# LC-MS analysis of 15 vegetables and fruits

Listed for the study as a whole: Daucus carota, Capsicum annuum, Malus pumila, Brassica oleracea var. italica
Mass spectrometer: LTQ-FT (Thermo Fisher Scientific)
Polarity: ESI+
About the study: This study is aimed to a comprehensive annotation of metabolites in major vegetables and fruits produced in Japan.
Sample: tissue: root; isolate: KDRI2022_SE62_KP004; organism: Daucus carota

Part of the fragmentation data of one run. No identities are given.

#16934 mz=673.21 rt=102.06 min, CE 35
# MZ  INTENSITY
219.05  16
265.44  13
269.00  12
295.27  12
303.15  16
325.15  11
335.60  16
337.34  18
353.28  12
361.54  15
365.36  18
366.28  26
367.42  16
386.99  12
410.22  12
425.34  22
441.27  12
446.97  16
484.29  17
503.24  17
537.26  27
564.29  36
567.51  16
585.68  29
597.05  16
605.43  12
609.30  22
613.52  39
615.52  48
623.39  33
624.56  24
627.13  18
637.64  25
641.11  12
654.45  100
655.39  80

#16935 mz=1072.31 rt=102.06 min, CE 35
# MZ  INTENSITY
471.70  41
547.96  48
624.55  30
683.44  100
689.14  42
729.41  17
733.54  31
757.36  42
781.52  30
790.73  54
793.21  26
807.50  67
809.78  76
815.57  52
816.75  29
827.95  40
857.82  27
863.33  46
865.44  34
899.68  53
916.58  22
928.91  32
929.71  64
969.97  48
983.61  24
999.54  19
1012.05  14
1013.96  73
1023.01  28
1028.84  36
1037.04  46
1053.27  38
1053.91  53
1055.09  84
1055.77  42
1056.39  43

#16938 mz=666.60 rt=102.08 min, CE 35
# MZ  INTENSITY
229.35  7
245.13  10
288.12  8
321.23  7
350.22  9
380.27  9
415.27  8
439.05  10
444.52  7
468.54  11
498.37  7
510.16  7
525.18  7
546.41  11
547.70  22
549.45  13
551.75  18
563.17  8
580.22  10
585.20  7
591.01  10
592.39  11
599.41  20
603.37  8
610.33  43
617.44  12
620.93  19
625.30  10
630.37  12
632.53  12
634.58  16
638.38  7
647.79  30
648.52  100
649.31  25
650.32  10

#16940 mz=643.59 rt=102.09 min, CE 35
# MZ  INTENSITY
301.36  5
310.46  4
335.32  77
336.33  100
337.42  26
351.00  9
363.30  7
381.20  9
391.17  8
437.10  4
447.27  5
451.56  4
459.35  4
475.66  4
493.06  4
494.79  4
497.10  4
503.15  4
519.38  4
523.23  8
536.50  17
545.55  4
554.46  6
563.57  9
571.45  7
577.13  4
583.63  4
598.56  9
599.39  4
600.23  7
608.51  21
609.20  20
616.67  4
626.33  26
627.10  7
643.21  6

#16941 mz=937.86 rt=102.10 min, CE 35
# MZ  INTENSITY
295.26  8
309.02  19
374.15  7
417.18  88
431.20  100
433.18  9
433.88  13
434.73  14
435.37  14
438.84  6
457.91  21
471.22  5
530.45  6
543.64  6
593.31  11
615.90  18
627.75  11
669.56  10
685.53  13
693.50  10
715.48  5
724.15  20
747.32  5
753.50  5
761.41  19
767.39  7
779.53  19
789.33  14
849.56  18
877.14  8
893.62  5
901.84  10
919.75  17
921.07  18
921.80  14
937.74  16

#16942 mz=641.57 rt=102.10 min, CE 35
# MZ  INTENSITY
204.29  5
213.10  7
231.03  4
282.20  44
283.25  26
285.13  4
306.14  5
307.96  5
309.05  8
311.38  5
328.36  4
333.40  100
334.55  30
335.44  81
336.92  5
345.23  6
371.13  7
372.27  16
373.41  19
390.31  20
407.89  9
408.91  12
425.35  5
442.44  5
541.46  7
565.33  4
578.24  6
594.99  6
595.68  47
597.28  7
605.92  16
612.51  6
613.40  19
623.03  31
623.76  37
624.60  5

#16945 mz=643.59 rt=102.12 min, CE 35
# MZ  INTENSITY
201.13  12
233.06  7
273.36  12
279.18  11
307.49  7
308.24  13
309.33  25
311.31  6
318.64  9
335.05  79
336.38  100
337.34  42
353.17  7
357.77  14
380.38  8
381.42  8
451.41  6
457.92  13
459.46  6
469.25  7
503.81  8
526.36  10
527.67  10
529.58  12
538.46  7
561.30  7
571.32  8
585.66  14
587.07  13
598.39  7
599.89  8
608.81  18
609.41  15
615.40  7
626.58  36
627.40  12

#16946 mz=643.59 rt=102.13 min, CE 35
# MZ  INTENSITY
248.06  8
267.40  6
281.08  6
309.18  7
311.35  11
335.27  19
336.28  41
337.28  46
338.58  14
365.51  7
409.10  10
421.33  8
445.16  22
448.23  6
463.39  9
467.46  7
497.37  11
503.45  10
507.44  8
521.93  6
542.48  12
545.86  13
553.82  10
557.47  17
573.50  14
581.67  9
582.92  10
585.44  23
587.62  15
596.40  12
599.37  15
609.27  11
610.41  19
615.53  7
627.51  100
628.60  7

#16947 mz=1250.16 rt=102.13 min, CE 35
# MZ  INTENSITY
743.36  8
981.55  27
995.64  66
996.63  6
999.50  4
1013.46  5
1233.80  100
1235.08  4

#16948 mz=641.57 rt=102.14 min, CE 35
# MZ  INTENSITY
191.06  13
222.98  6
247.41  8
265.21  8
282.34  39
283.28  36
295.20  6
304.34  6
308.26  12
327.52  6
333.38  100
334.29  31
335.48  81
371.26  10
372.36  10
373.36  8
388.38  11
389.26  13
390.11  7
391.23  10
407.33  9
408.21  13
408.90  8
415.37  11
435.26  9
509.33  6
545.23  6
567.31  14
581.31  8
594.98  10
595.60  85
610.58  6
612.86  12
613.73  21
622.86  39
623.55  49

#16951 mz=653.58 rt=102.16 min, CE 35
# MZ  INTENSITY
186.93  7
200.99  30
204.89  8
215.07  8
218.85  9
229.14  11
233.01  11
243.03  15
247.17  5
257.18  5
265.18  6
271.09  8
289.19  6
301.03  5
319.34  8
323.17  8
333.24  6
341.18  9
345.23  5
351.04  7
355.32  25
369.29  20
371.15  11
381.05  5
383.38  100
389.22  17
401.07  23
431.56  5
443.54  6
447.28  5
521.21  6
537.31  6
604.02  7
634.66  54
635.56  70
636.28  6

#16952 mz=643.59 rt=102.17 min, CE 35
# MZ  INTENSITY
192.66  12
196.10  6
197.02  10
201.17  8
222.93  7
273.34  17
276.08  13
308.32  8
325.24  16
327.24  12
335.23  100
336.46  79
337.42  32
357.32  9
371.29  10
381.02  7
393.45  9
459.14  7
472.40  11
475.60  8
478.99  7
497.49  11
513.94  28
525.29  7
570.37  10
577.07  7
585.39  11
591.27  10
595.35  11
598.14  10
600.76  9
608.36  7
609.26  9
610.12  6
626.29  56
627.35  49

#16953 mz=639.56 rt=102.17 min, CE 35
# MZ  INTENSITY
218.80  3
317.29  4
333.40  4
369.18  22
371.24  46
387.09  8
388.63  7
389.35  57
406.94  27
443.13  5
479.09  3
493.42  4
551.03  4
579.34  8
590.41  3
603.35  5
607.56  7
611.48  35
612.18  3
621.40  100
639.40  4

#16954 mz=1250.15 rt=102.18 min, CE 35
# MZ  INTENSITY
729.41  3
743.34  10
981.40  19
982.53  4
995.04  3
995.65  55
996.67  3
1013.79  4
1233.75  100
1235.03  6

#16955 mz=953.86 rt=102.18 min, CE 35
# MZ  INTENSITY
321.21  4
326.26  5
366.17  4
431.17  9
432.34  5
433.65  4
434.52  8
473.33  4
535.56  10
587.34  5
606.13  4
610.88  4
625.82  6
627.44  4
647.42  7
655.53  4
685.20  6
697.69  9
699.49  10
701.42  5
702.05  5
710.49  4
735.47  3
737.07  8
756.66  6
849.07  4
874.46  6
884.63  10
893.15  4
907.15  5
926.03  3
934.57  7
935.78  27
936.69  20
937.76  100
953.76  5

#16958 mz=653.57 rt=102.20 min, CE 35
# MZ  INTENSITY
190.84  15
201.04  22
215.04  21
218.98  16
228.98  12
232.85  6
243.07  15
257.41  6
263.14  7
299.02  14
303.28  10
309.24  6
315.14  6
317.23  10
319.24  13
323.37  8
333.21  17
337.28  10
341.21  10
351.21  15
355.08  29
369.19  12
371.22  18
383.33  100
384.36  8
389.21  19
400.55  8
401.32  41
439.47  9
539.17  9
572.80  10
599.52  6
618.78  6
634.94  66
635.62  91
636.35  18

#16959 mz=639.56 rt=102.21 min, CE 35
# MZ  INTENSITY
201.17  5
227.01  4
249.24  6
331.20  4
335.64  3
369.29  21
371.18  28
373.24  7
386.81  4
387.46  6
389.15  50
390.87  5
404.83  4
406.84  43
407.68  4
463.55  4
487.34  3
563.14  6
593.40  7
607.15  7
607.75  3
611.56  25
621.44  100

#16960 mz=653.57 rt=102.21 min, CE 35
# MZ  INTENSITY
186.91  8
190.95  10
201.01  29
204.94  6
215.10  16
216.10  10
218.99  13
229.06  9
232.95  13
235.03  7
264.89  9
305.01  5
319.28  8
333.24  14
341.27  10
355.39  23
356.57  7
369.24  32
370.22  7
371.33  10
373.30  8
383.25  100
384.35  37
385.47  6
386.92  9
389.34  24
390.46  11
401.18  38
402.24  11
406.86  15
440.33  9
591.12  7
594.73  7
597.74  6
636.09  63
636.76  33

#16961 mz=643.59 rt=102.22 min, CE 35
# MZ  INTENSITY
236.14  6
239.16  7
255.20  11
279.79  6
282.28  8
297.49  6
309.22  15
310.09  8
325.24  12
330.97  6
335.44  18
336.36  24
337.36  24
338.53  21
373.47  7
411.14  9
417.36  10
437.41  8
445.20  13
447.57  7
463.30  6
468.24  6
495.35  5
496.95  12
511.24  7
513.28  7
515.41  9
518.69  6
529.80  12
553.43  7
557.44  10
571.35  28
587.49  31
617.69  6
627.42  100
628.35  14

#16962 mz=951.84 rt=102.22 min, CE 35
# MZ  INTENSITY
355.01  4
397.43  4
427.21  4
432.07  10
432.88  8
434.47  3
441.46  6
448.27  9
469.29  4
473.49  7
509.48  4
516.85  3
521.23  5
547.24  4
563.53  3
608.75  7
613.30  4
639.07  4
671.63  12
686.48  7
698.33  5
699.52  6
700.97  9
702.65  8
726.74  6
756.25  9
765.55  5
799.31  4
917.06  9
917.87  4
924.69  5
935.03  5
936.69  26
937.77  100

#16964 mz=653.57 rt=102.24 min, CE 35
# MZ  INTENSITY
186.96  11
188.98  4
190.90  9
201.03  26
204.84  12
215.04  10
219.04  14
228.98  6
232.71  6
237.33  6
247.06  8
275.21  5
313.28  8
315.30  5
323.39  11
333.19  8
341.20  6
351.22  7
355.26  20
369.19  8
371.13  10
373.28  6
383.30  100
389.35  22
400.62  5
401.34  23
415.09  5
431.21  6
443.12  5
579.29  5
593.32  8
599.12  10
600.37  5
607.52  5
634.88  64
635.69  59

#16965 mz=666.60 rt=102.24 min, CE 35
# MZ  INTENSITY
213.24  6
310.39  11
311.25  15
317.27  8
326.44  7
331.34  6
350.03  7
384.16  6
407.02  6
407.99  7
416.99  7
422.32  13
446.27  7
449.33  6
453.07  7
454.36  8
457.30  9
500.42  13
503.04  8
523.19  10
560.98  6
566.94  7
572.97  6
601.47  9
605.20  17
606.15  15
608.23  11
615.44  14
622.77  20
626.64  16
632.52  10
633.34  12
639.31  8
649.44  11
650.45  100
651.42  23

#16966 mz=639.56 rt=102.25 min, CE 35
# MZ  INTENSITY
188.95  4
204.85  6
221.20  3
311.25  7
341.21  5
351.32  3
352.40  4
363.16  3
369.25  17
371.28  26
386.89  14
387.56  3
389.19  68
406.89  50
425.34  4
453.25  4
509.36  4
537.32  3
539.85  4
551.40  6
556.11  5
563.18  4
567.36  5
569.39  5
579.21  4
595.77  7
611.51  48
621.35  100
622.39  7

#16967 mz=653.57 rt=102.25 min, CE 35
# MZ  INTENSITY
186.96  7
201.04  21
204.89  7
215.03  20
219.17  7
229.08  12
232.91  11
285.10  8
291.28  6
314.43  7
319.33  10
327.25  6
332.52  7
333.21  9
341.28  10
342.22  6
347.26  13
350.91  9
355.30  19
369.29  19
371.31  12
372.18  11
383.26  100
384.31  33
389.19  22
390.33  8
394.60  6
401.13  42
402.23  13
403.48  6
407.01  14
430.15  6
443.48  8
619.36  6
635.74  19
636.41  45

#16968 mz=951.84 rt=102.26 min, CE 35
# MZ  INTENSITY
431.18  19
433.06  6
450.01  3
451.15  6
517.44  5
661.65  5
693.51  3
698.23  8
701.82  8
702.69  8
782.79  3
785.32  3
837.37  3
896.16  5
920.56  3
922.15  5
935.63  48
936.74  100

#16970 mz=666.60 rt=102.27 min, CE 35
# MZ  INTENSITY
219.11  7
283.12  7
310.36  7
312.37  5
333.23  6
357.10  5
388.45  7
407.97  11
416.34  8
423.11  10
430.65  8
483.45  6
504.53  7
510.41  7
524.35  7
529.72  11
541.06  5
555.58  5
578.68  7
580.26  9
587.24  5
594.32  7
599.06  5
601.57  8
609.93  6
610.57  7
611.44  7
619.13  20
622.43  14
623.46  9
632.72  13
637.47  7
639.99  6
649.62  11
650.56  100
651.71  6

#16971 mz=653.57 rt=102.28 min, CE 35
# MZ  INTENSITY
190.83  17
201.00  30
215.13  15
219.04  22
219.87  7
229.14  9
233.06  8
242.98  6
249.17  6
258.12  6
265.17  7
271.16  6
289.15  6
301.13  6
327.10  6
330.92  10
333.19  13
341.26  10
350.65  5
351.37  5
355.37  24
356.38  7
369.38  15
373.27  12
383.26  100
384.26  33
389.26  16
390.25  9
401.19  40
402.11  8
403.41  10
406.84  10
593.77  6
605.05  8
635.74  38
636.58  49

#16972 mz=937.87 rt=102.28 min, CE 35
# MZ  INTENSITY
353.21  9
360.97  5
417.10  100
423.41  13
430.95  53
433.16  21
434.95  14
449.37  9
451.10  5
459.30  8
507.17  6
509.27  8
514.14  4
519.48  5
601.47  4
611.83  4
625.34  31
643.33  9
663.57  5
669.12  48
681.61  5
683.31  11
685.62  20
697.62  11
715.26  11
721.67  6
725.55  10
763.80  6
777.77  7
789.82  5
834.71  5
864.34  11
867.47  5
919.26  19
920.21  23
937.70  24

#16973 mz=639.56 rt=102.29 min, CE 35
# MZ  INTENSITY
249.40  10
251.09  4
282.28  50
283.30  31
305.27  5
308.56  5
333.45  100
334.38  33
335.39  63
361.20  5
370.13  6
373.98  6
375.47  9
389.30  20
390.17  20
391.13  7
408.63  7
432.96  7
458.82  8
493.30  12
516.93  5
530.59  4
553.30  7
557.35  8
565.15  8
567.24  7
574.25  5
592.12  9
594.47  8
595.67  65
605.66  7
612.42  12
613.47  13
622.58  39
623.41  64
624.72  8

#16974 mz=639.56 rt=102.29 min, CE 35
# MZ  INTENSITY
188.96  5
205.45  4
247.30  12
265.29  11
282.25  89
283.17  9
308.39  10
331.54  8
333.42  82
334.91  15
335.63  10
369.42  6
370.33  14
371.29  16
372.26  7
388.43  5
389.31  32
390.41  30
406.52  11
407.35  15
408.12  8
448.41  5
509.23  4
529.53  4
537.25  4
553.38  5
555.58  4
559.49  7
576.54  8
591.03  5
594.56  100
605.42  8
611.49  23
612.54  41
621.19  25
622.44  73

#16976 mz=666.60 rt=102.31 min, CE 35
# MZ  INTENSITY
295.05  9
310.37  25
311.27  16
338.60  14
349.15  7
350.50  8
351.51  7
367.32  7
376.01  12
388.91  13
397.53  13
418.17  8
425.47  7
437.21  8
445.63  9
480.62  12
496.66  8
499.78  7
500.47  13
507.97  14
534.50  8
542.93  7
547.60  12
568.58  7
573.44  7
583.62  14
587.46  10
601.32  16
605.46  21
622.33  26
623.29  10
624.77  11
625.76  13
626.95  8
650.45  100
651.35  38

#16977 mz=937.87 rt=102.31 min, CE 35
# MZ  INTENSITY
277.15  15
292.47  17
341.01  19
417.02  79
430.51  15
431.16  71
433.32  60
435.17  27
445.96  15
448.49  17
458.21  15
459.65  32
473.42  16
509.66  18
544.99  21
549.07  14
581.29  13
625.36  100
642.30  14
642.98  16
661.63  26
666.30  22
669.43  17
677.22  22
701.49  33
724.53  23
737.52  14
747.63  31
750.26  25
840.25  12
847.37  14
850.04  13
875.93  14
908.65  12
919.91  33
937.90  22

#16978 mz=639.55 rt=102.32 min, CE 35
# MZ  INTENSITY
190.98  4
247.06  4
265.16  4
272.95  3
282.23  76
311.40  3
312.30  3
327.26  4
333.33  73
335.51  3
369.42  9
370.53  13
371.34  24
372.20  15
373.23  7
387.21  3
389.18  15
390.28  29
406.71  14
407.67  8
411.79  3
424.43  4
494.08  3
510.13  4
559.16  4
573.22  6
591.41  4
594.60  100
595.30  4
604.66  9
611.52  23
612.48  22
621.51  21
622.53  58

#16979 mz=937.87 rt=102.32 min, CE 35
# MZ  INTENSITY
286.90  10
341.28  7
385.37  12
417.24  100
418.13  43
430.83  54
431.97  18
433.16  12
434.61  18
435.37  27
436.21  14
449.06  19
536.77  14
625.42  48
626.55  74
642.62  32
647.75  14
667.56  14
669.32  34
679.04  9
685.47  8
686.58  30
688.36  8
724.01  8
746.95  10
748.61  8
764.27  9
825.77  13
834.58  11
864.75  9
876.17  9
892.02  7
894.00  13
901.91  17
920.26  10
921.60  19

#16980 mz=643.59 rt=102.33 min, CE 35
# MZ  INTENSITY
196.98  7
308.43  6
309.90  10
313.22  11
329.04  23
335.34  25
336.43  37
337.47  27
338.59  10
363.27  10
365.20  8
383.14  10
422.38  10
432.52  9
433.45  8
436.50  7
445.31  25
537.19  6
541.36  10
543.41  12
545.72  7
570.28  11
571.35  18
582.26  11
583.71  8
585.43  16
587.44  11
592.30  7
599.52  8
601.39  22
602.80  8
603.66  9
609.41  7
610.15  8
627.39  100
628.39  14

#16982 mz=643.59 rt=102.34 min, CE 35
# MZ  INTENSITY
222.41  3
277.33  4
281.06  4
282.42  5
301.12  8
308.17  10
327.21  6
334.23  4
335.34  100
336.41  39
355.13  4
359.08  3
401.13  3
407.36  3
515.27  5
523.32  4
573.06  4
585.38  9
597.47  7
607.61  4
615.64  4
625.41  25
626.44  6

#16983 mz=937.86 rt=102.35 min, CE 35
# MZ  INTENSITY
291.21  13
314.25  10
341.84  7
371.26  21
373.29  9
416.57  12
417.18  100
431.29  63
446.35  10
449.20  11
451.29  11
487.19  7
496.00  13
573.65  9
623.93  16
625.40  51
632.03  10
642.86  56
685.53  50
687.35  23
698.89  8
707.08  14
716.43  9
724.23  10
764.09  7
806.46  15
814.91  9
817.58  11
863.67  8
877.42  18
880.03  9
901.27  20
905.75  14
918.68  8
919.76  32
937.75  10

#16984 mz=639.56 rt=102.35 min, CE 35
# MZ  INTENSITY
200.84  4
247.16  6
249.05  8
265.16  5
277.00  4
282.24  79
283.35  4
308.63  4
310.23  8
313.13  7
333.43  82
335.39  16
358.70  4
369.21  9
370.26  10
371.14  16
372.36  12
389.19  34
390.19  21
406.61  14
407.28  5
408.13  5
419.26  4
499.05  5
537.39  4
564.37  4
566.56  4
573.30  10
591.22  12
594.63  100
597.15  4
611.41  16
612.53  24
621.52  31
622.44  66
623.26  9

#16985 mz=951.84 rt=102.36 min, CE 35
# MZ  INTENSITY
430.36  3
431.01  15
433.04  5
503.23  8
683.23  5
697.15  3
701.40  11
755.48  3
807.68  3
815.44  3
820.95  7
829.98  3
933.53  9
935.78  100

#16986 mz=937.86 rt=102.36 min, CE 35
# MZ  INTENSITY
312.07  13
355.21  8
383.27  11
400.44  8
417.15  100
418.20  38
431.01  66
432.08  21
433.11  24
434.10  8
435.21  29
442.27  8
448.17  9
449.19  8
453.33  8
476.26  11
625.53  70
626.61  49
642.76  21
643.92  28
669.46  8
677.52  13
686.12  36
697.45  10
701.79  7
723.53  11
727.47  10
737.34  9
743.58  10
803.51  11
811.75  9
864.80  14
877.56  8
884.96  11
921.05  36
938.22  16
